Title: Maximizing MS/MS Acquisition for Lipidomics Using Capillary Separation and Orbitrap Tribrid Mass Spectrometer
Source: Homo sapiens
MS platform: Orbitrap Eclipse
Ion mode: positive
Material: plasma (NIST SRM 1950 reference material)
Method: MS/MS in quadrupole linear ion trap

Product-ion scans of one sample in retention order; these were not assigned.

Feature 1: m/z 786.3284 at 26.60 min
mz = 88.1170, 104.9770, 183.1260, 183.8220, 185.8920, 478.4120, 496.4240, 504.4370, 522.3961, 530.4501, 603.5701
height = 23, 5, 9, 100, 2, 3, 7, 2, 2, 3, 4

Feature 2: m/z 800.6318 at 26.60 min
mz = 86.1090, 87.0460, 124.9791, 184.0520, 185.0390, 186.1131, 187.1380, 198.0970, 676.6080
height = 6, 1, 2, 100, 21, 14, 2, 4, 2

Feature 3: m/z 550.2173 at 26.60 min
mz = 221.0771, 222.1280, 223.0130, 239.1340, 240.0990, 241.1151, 356.7520, 384.4460, 385.1060, 426.7400, 440.1780, 441.2671, 496.3630, 497.2810
height = 8, 10, 8, 11, 11, 12, 7, 25, 14, 9, 17, 36, 24, 100

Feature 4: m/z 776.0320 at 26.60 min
mz = 146.9190, 184.0930, 185.9891, 440.4051, 467.9810, 509.9020, 513.9271, 541.9001, 570.5610, 577.8710, 592.5430, 604.9810, 651.6851, 715.0300
height = 33, 100, 27, 19, 31, 32, 22, 36, 20, 23, 17, 28, 34, 29

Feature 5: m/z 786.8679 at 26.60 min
mz = 86.9240, 95.0860, 97.0940, 183.1150, 183.9100, 478.3420, 496.4290, 504.3770, 522.4600, 530.4550, 603.6390
height = 21, 1, 1, 6, 100, 3, 6, 2, 2, 3, 4

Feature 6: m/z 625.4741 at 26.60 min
mz = 91.0740, 221.0530, 222.0840, 225.0621, 225.9610, 239.0231, 239.8810, 240.2350, 295.1950, 296.0870, 299.0081, 370.1290, 513.3950, 569.4971
height = 12, 36, 21, 32, 17, 39, 13, 17, 25, 21, 13, 12, 100, 96

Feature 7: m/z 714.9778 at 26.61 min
mz = 183.9260, 356.0100, 383.7420, 397.7680, 398.7010, 425.7640, 467.9790, 509.9660, 513.7040, 514.0160, 541.9150, 577.9230, 590.7961, 605.1901
height = 25, 25, 100, 35, 30, 89, 37, 70, 29, 20, 22, 59, 16, 24

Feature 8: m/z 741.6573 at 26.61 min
mz = 86.1090, 184.0421, 184.9830, 186.0350, 313.3251, 314.3000, 315.3930, 452.7010, 536.9750, 558.4940, 600.7040, 618.9960, 682.4171, 724.2290
height = 6, 100, 23, 18, 4, 18, 5, 4, 9, 4, 14, 3, 3, 5

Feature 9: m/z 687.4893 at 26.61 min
mz = 184.0821, 185.1160, 285.0981, 356.0891, 360.1510, 432.1461, 463.3990, 519.3350, 524.4921, 572.5671, 575.4570, 631.4380, 631.9601, 687.4910
height = 6, 2, 1, 2, 2, 2, 2, 33, 1, 4, 67, 69, 3, 100

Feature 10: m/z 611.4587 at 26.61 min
mz = 68.9831, 71.0381, 81.0070, 85.0350, 95.1291, 97.0651, 109.1340, 355.0210, 356.0280, 443.2851, 499.4310, 555.4520, 576.5980, 611.4590
height = 56, 22, 14, 18, 28, 58, 13, 27, 40, 13, 96, 100, 16, 72

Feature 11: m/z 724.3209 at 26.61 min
mz = 81.0280, 146.9600, 314.3651, 315.3091, 361.2930, 362.2570, 364.2650, 365.2500, 542.4691, 579.5440, 584.6170, 601.2690, 601.6050, 666.4800
height = 9, 19, 18, 51, 31, 36, 19, 8, 100, 8, 10, 7, 10, 64

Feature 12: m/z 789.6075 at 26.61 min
mz = 86.1220, 125.0410, 184.0390, 185.0070, 186.0361, 187.0491
height = 6, 2, 100, 40, 27, 4

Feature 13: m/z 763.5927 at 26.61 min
mz = 87.0971, 125.0480, 184.1030, 185.0410, 186.0750, 187.0531
height = 2, 2, 100, 40, 29, 4

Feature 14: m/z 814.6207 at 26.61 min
mz = 86.0670, 87.0800, 125.0080, 184.0701, 185.0511, 186.0570, 187.0181
height = 6, 1, 2, 100, 30, 16, 2

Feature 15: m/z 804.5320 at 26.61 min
mz = 86.0161, 87.9550, 142.0300, 146.9170, 184.0101, 313.3300, 439.1900, 495.3230, 551.3760, 599.5181, 607.4451, 621.5460, 663.5200, 745.5601
height = 13, 3, 15, 16, 50, 4, 14, 92, 100, 8, 79, 78, 34, 25

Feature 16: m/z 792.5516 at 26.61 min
mz = 71.0871, 81.0951, 85.1080, 86.0731, 95.0730, 124.9581, 147.0291, 184.0690, 341.2431, 587.5840, 609.5920, 651.5800, 733.5931
height = 2, 1, 2, 8, 1, 2, 5, 100, 1, 6, 7, 20, 18

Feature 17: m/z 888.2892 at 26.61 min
mz = 81.0370, 83.0820, 85.0881, 95.0960, 109.1080, 111.1080, 123.0770, 184.0860, 284.1790, 328.3430, 478.3530, 504.3390, 530.3611, 621.9990
height = 53, 39, 40, 100, 71, 27, 42, 75, 20, 48, 15, 18, 21, 24

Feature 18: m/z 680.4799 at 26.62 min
mz = 264.2490, 440.2270, 441.1570, 495.3210, 496.2990, 497.2940, 551.3181, 552.3950, 553.3410, 608.4420, 609.0261, 609.4470, 665.0930, 665.5120
height = 4, 3, 3, 8, 38, 58, 4, 37, 92, 19, 3, 100, 2, 56

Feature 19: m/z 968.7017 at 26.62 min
mz = 98.9960, 104.1240, 184.0751, 250.2240, 262.2701, 262.7490, 280.3260, 427.1771, 599.0420, 608.6561, 626.5670, 658.0520, 768.7030, 785.4770
height = 7, 6, 12, 5, 100, 4, 21, 6, 4, 12, 4, 4, 4, 4

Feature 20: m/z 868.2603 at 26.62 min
mz = 184.1971, 267.9561, 364.3161, 426.1410, 490.4790, 504.2470, 506.1240, 514.0590, 530.1830, 685.3050, 724.5880, 734.0391, 783.4530, 783.9960
height = 71, 70, 49, 46, 51, 100, 64, 66, 87, 83, 46, 40, 67, 62

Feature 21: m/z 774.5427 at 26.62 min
mz = 86.0741, 124.9180, 146.9450, 184.0461, 185.0500, 186.0290, 198.0481, 314.3210, 385.2780, 390.3240, 591.6340, 628.6710, 650.5540, 715.5660
height = 6, 2, 8, 100, 18, 9, 3, 12, 6, 2, 3, 2, 17, 2

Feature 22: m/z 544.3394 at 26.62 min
mz = 104.0551, 123.0930, 184.0271, 184.9481, 271.2921, 285.2090, 299.2610, 313.2151, 322.3260, 355.2850, 383.2751, 485.2041, 509.4130, 526.4520
height = 30, 2, 100, 2, 4, 6, 7, 5, 2, 3, 3, 4, 13, 5

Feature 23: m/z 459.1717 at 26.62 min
mz = 91.0210, 149.0010, 159.0170, 167.1350, 169.0460, 221.1230, 223.1670, 224.9700, 226.0900, 227.1920, 238.8290, 239.1681, 301.0670, 384.2631
height = 33, 100, 33, 32, 36, 39, 31, 55, 33, 84, 37, 35, 89, 50

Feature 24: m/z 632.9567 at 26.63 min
mz = 68.9800, 81.0640, 95.0430, 97.0211, 382.9870, 424.9050, 439.6970, 441.0351, 466.7170, 508.8581, 523.8060, 524.1510, 550.9450, 583.0310
height = 30, 24, 44, 24, 36, 87, 37, 27, 70, 93, 46, 29, 100, 29

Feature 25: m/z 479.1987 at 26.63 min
mz = 86.0720, 142.0211, 167.9690, 222.0671, 223.1071, 227.0370, 239.1120, 240.1851, 241.1290, 242.1020, 334.6521, 372.1150, 420.2650, 423.1780
height = 60, 65, 47, 44, 38, 72, 52, 33, 74, 33, 36, 88, 57, 100

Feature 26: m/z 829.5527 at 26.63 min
mz = 86.0750, 87.0880, 109.1271, 124.8410, 146.9720, 184.0161, 185.0690, 284.1291, 355.0450, 543.1230, 645.5010, 646.5960, 770.5811, 811.6220
height = 11, 1, 1, 3, 5, 100, 9, 2, 1, 3, 3, 20, 8, 2

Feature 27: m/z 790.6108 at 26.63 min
mz = 124.9580, 127.0850, 146.9521, 184.1040, 185.0540, 186.0891, 187.0361, 188.0821, 585.5651, 607.5861, 649.5220, 731.5870
height = 3, 1, 2, 100, 36, 36, 11, 1, 2, 5, 2, 10

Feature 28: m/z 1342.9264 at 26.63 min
mz = 383.1461, 439.1990, 495.3690, 496.4841, 551.3511, 551.9620, 606.8141, 607.4570, 608.2131, 663.5450
height = 3, 7, 61, 1, 78, 4, 2, 100, 1, 75

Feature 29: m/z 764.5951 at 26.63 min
mz = 85.0830, 86.0540, 102.1141, 184.0531, 185.0190, 186.0520, 187.1620, 387.2440, 439.2410, 495.2610, 551.3651, 607.4031, 623.4460, 663.5340
height = 6, 2, 100, 29, 13, 15, 4, 1, 1, 10, 11, 11, 2, 5

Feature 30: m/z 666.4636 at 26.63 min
mz = 385.1930, 439.2680, 440.2760, 441.1860, 442.2260, 495.3800, 496.3980, 497.3560, 498.3150, 552.3900, 553.3571, 554.3570, 609.4100, 610.4200
height = 2, 2, 10, 19, 13, 4, 33, 97, 99, 12, 59, 100, 20, 61

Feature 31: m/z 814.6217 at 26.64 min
mz = 87.0441, 124.9900, 184.0511, 185.0291, 186.0461, 187.0450, 579.3570
height = 2, 2, 100, 33, 23, 3, 2

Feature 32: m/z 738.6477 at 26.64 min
mz = 73.9960, 75.0100, 184.0201, 185.0750, 186.1270, 440.1750, 495.3160, 496.3080, 551.3600, 552.3620, 607.4710, 608.4531, 663.5131, 664.4811
height = 52, 6, 78, 15, 14, 8, 40, 74, 38, 100, 24, 88, 8, 50

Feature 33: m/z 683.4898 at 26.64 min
mz = 264.2821, 441.2440, 442.3150, 496.3291, 497.3061, 498.3600, 499.0260, 552.3550, 553.4450, 554.3740, 609.4150, 610.4100, 611.2281, 666.5001
height = 3, 4, 3, 15, 44, 40, 3, 10, 51, 82, 28, 100, 3, 63

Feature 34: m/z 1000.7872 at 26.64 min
mz = 86.1230, 99.8610, 173.0961, 439.2591, 495.4190, 551.3801, 553.7060, 607.2950, 607.7241, 663.1090, 663.4570, 685.7370, 705.5250, 756.7350
height = 4, 4, 6, 10, 66, 100, 4, 53, 11, 9, 22, 4, 6, 4

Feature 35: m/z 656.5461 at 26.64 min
mz = 67.0190, 71.0220, 82.9110, 95.0480, 109.0921, 146.8920, 369.3521, 370.2641, 383.3490, 397.3660, 411.3180, 425.3150, 425.6771, 509.4901
height = 14, 7, 8, 22, 14, 6, 17, 9, 18, 85, 35, 28, 11, 100

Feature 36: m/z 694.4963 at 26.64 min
mz = 146.9500, 183.9930, 439.1501, 495.3300, 550.8201, 551.3860, 552.0690, 570.5311, 607.0301, 607.4830, 608.3970, 663.4720
height = 2, 2, 9, 78, 2, 100, 2, 10, 1, 90, 1, 52

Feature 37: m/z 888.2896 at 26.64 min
mz = 81.0600, 82.0700, 83.0840, 85.0670, 86.0260, 95.1010, 96.9700, 109.0291, 153.1550, 184.0480, 227.1200, 286.9241, 504.2910, 505.3391
height = 33, 27, 25, 53, 46, 60, 23, 31, 22, 100, 21, 22, 65, 30

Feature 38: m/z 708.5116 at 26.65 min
mz = 184.1411, 185.0800, 186.0750, 439.2050, 495.3391, 551.3860, 607.4371, 608.2820, 663.4841
height = 8, 4, 1, 8, 76, 100, 85, 3, 46

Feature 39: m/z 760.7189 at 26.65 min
mz = 183.1840, 183.8640, 186.0040, 478.3951, 496.3921, 504.3730, 522.3981, 577.5740
height = 13, 100, 3, 3, 7, 4, 1, 4

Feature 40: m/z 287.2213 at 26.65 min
mz = 54.9460, 56.9691, 62.9910, 69.0020, 81.0810, 99.0620, 111.1440, 119.0140, 123.0101, 149.0770, 175.0160, 268.8110, 269.3360, 270.9910
height = 26, 20, 22, 46, 18, 100, 61, 17, 17, 16, 15, 17, 28, 17

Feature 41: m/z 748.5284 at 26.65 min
mz = 81.0630, 88.1220, 121.1251, 129.0961, 147.0610, 184.0961, 359.2440, 361.2820, 390.2630, 392.3300, 495.3440, 551.3730, 607.4191, 663.5400
height = 5, 100, 6, 5, 6, 9, 34, 21, 11, 19, 11, 11, 11, 6

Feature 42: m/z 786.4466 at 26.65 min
mz = 86.9230, 87.9670, 184.0330, 186.0590, 478.3430, 496.3760, 504.4500, 522.3700, 530.3990, 603.5731
height = 56, 24, 100, 2, 1, 3, 6, 7, 1, 4

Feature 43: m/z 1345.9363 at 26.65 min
mz = 495.2361, 496.3180, 497.2361, 551.3480, 552.3740, 553.2610, 607.4410, 608.4390, 609.3970, 610.3721, 663.4951, 664.5170, 665.4551, 666.4710
height = 32, 74, 34, 42, 80, 54, 44, 100, 86, 22, 29, 64, 72, 31

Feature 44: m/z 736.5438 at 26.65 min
mz = 74.0250, 86.0930, 125.0350, 184.1111, 185.0891, 186.1001, 314.2831, 439.2510, 494.8121, 495.3180, 550.9620, 551.4010, 607.4501, 663.5590
height = 55, 3, 1, 64, 20, 7, 4, 10, 2, 89, 3, 100, 81, 41

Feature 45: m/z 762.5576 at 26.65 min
mz = 125.1531, 184.1890, 185.0120, 185.9780
height = 3, 100, 36, 16

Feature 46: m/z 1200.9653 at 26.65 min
mz = 252.0690, 263.8960, 264.2120, 498.3000, 502.1490, 505.7550, 508.0080, 520.5690, 526.3190, 558.2660, 591.3000, 592.2950, 777.7551, 809.7910
height = 7, 6, 100, 3, 5, 3, 5, 20, 6, 8, 8, 4, 9, 4

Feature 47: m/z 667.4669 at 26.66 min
mz = 440.1840, 441.2590, 442.2071, 443.2340, 496.3300, 497.2850, 498.2900, 499.3321, 552.3671, 553.3301, 554.3550, 555.3600, 610.4760, 611.5071
height = 4, 12, 16, 11, 10, 45, 100, 86, 3, 15, 59, 77, 19, 53

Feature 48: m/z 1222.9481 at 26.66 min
mz = 86.0181, 183.9650, 446.2220, 532.3310, 560.1130, 560.4640, 561.5820, 562.0811, 599.5820, 649.4980, 685.5510, 686.3831, 687.0140, 1036.5620
height = 1, 2, 2, 2, 2, 61, 41, 5, 1, 2, 69, 100, 3, 1

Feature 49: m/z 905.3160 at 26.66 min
mz = 104.0430, 167.1260, 184.1010, 224.9770, 239.1111, 299.1511, 314.1820, 324.7820, 342.9601, 355.0620, 358.9521, 418.8421, 603.4760, 603.8400
height = 16, 19, 16, 15, 38, 20, 100, 20, 14, 28, 55, 13, 70, 32

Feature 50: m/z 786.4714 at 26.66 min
mz = 125.1151, 184.1450, 185.0030, 186.0450
height = 3, 100, 35, 13

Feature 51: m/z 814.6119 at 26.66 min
mz = 104.0480, 125.0400, 146.9270, 184.0600, 185.1050, 186.0641, 186.9880, 611.6380, 633.4910, 675.6850, 757.5790
height = 1, 3, 3, 100, 24, 21, 5, 2, 9, 1, 11

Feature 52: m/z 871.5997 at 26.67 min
mz = 95.0801, 184.0750, 209.0790, 268.1220, 495.2840, 531.8370, 532.2630, 551.2570, 589.4501, 604.6640, 607.3680, 607.7761, 663.3931, 685.4540
height = 6, 56, 100, 8, 48, 6, 7, 27, 10, 13, 13, 18, 10, 16

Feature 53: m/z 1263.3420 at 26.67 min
mz = 424.7210, 426.9491, 427.7550, 454.8020, 496.6630, 511.8710, 537.8200, 538.8730, 620.9310, 647.3960, 813.1641, 841.0811, 897.1401, 959.1360
height = 30, 28, 32, 30, 47, 59, 27, 100, 55, 28, 39, 45, 31, 32

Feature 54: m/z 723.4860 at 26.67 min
mz = 146.9960, 439.1870, 440.1081, 495.3130, 496.3860, 540.3391, 551.3930, 552.3311, 577.6180, 599.5850, 607.4540, 608.4870, 663.5320, 664.5131
height = 50, 7, 9, 48, 56, 3, 52, 100, 30, 58, 34, 76, 15, 55

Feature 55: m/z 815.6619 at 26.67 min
mz = 86.0230, 87.1100, 104.1370, 124.9311, 184.0531, 185.0011, 186.0560, 187.0300
height = 6, 2, 1, 3, 100, 29, 20, 3

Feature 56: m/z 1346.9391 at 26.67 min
mz = 495.1480, 496.3940, 497.3250, 498.3110, 552.4360, 553.3600, 554.3820, 555.2850, 608.4351, 609.3160, 609.8030, 610.4620, 664.5570, 665.4590
height = 25, 49, 27, 20, 53, 100, 30, 26, 96, 65, 21, 47, 41, 46

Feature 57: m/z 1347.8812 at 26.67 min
mz = 685.5500, 686.4970, 687.4700
height = 49, 100, 55

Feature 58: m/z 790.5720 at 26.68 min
mz = 86.0750, 104.0861, 125.0590, 126.9790, 147.0040, 184.0571, 185.0470, 186.0860, 187.0730, 188.0701, 607.4260, 731.5760
height = 9, 1, 3, 2, 2, 100, 38, 41, 9, 2, 3, 4

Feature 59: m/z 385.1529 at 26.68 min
mz = 72.9191, 220.9920, 223.0560, 225.0420, 225.9860, 227.0520, 238.9990, 241.0421, 298.9930, 301.0570, 327.0820, 330.0261, 330.8820, 331.1960
height = 24, 24, 37, 47, 25, 100, 22, 49, 20, 35, 21, 37, 28, 26

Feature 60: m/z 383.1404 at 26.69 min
mz = 57.0891, 58.0700, 327.2330, 328.1020
height = 8, 2, 29, 100
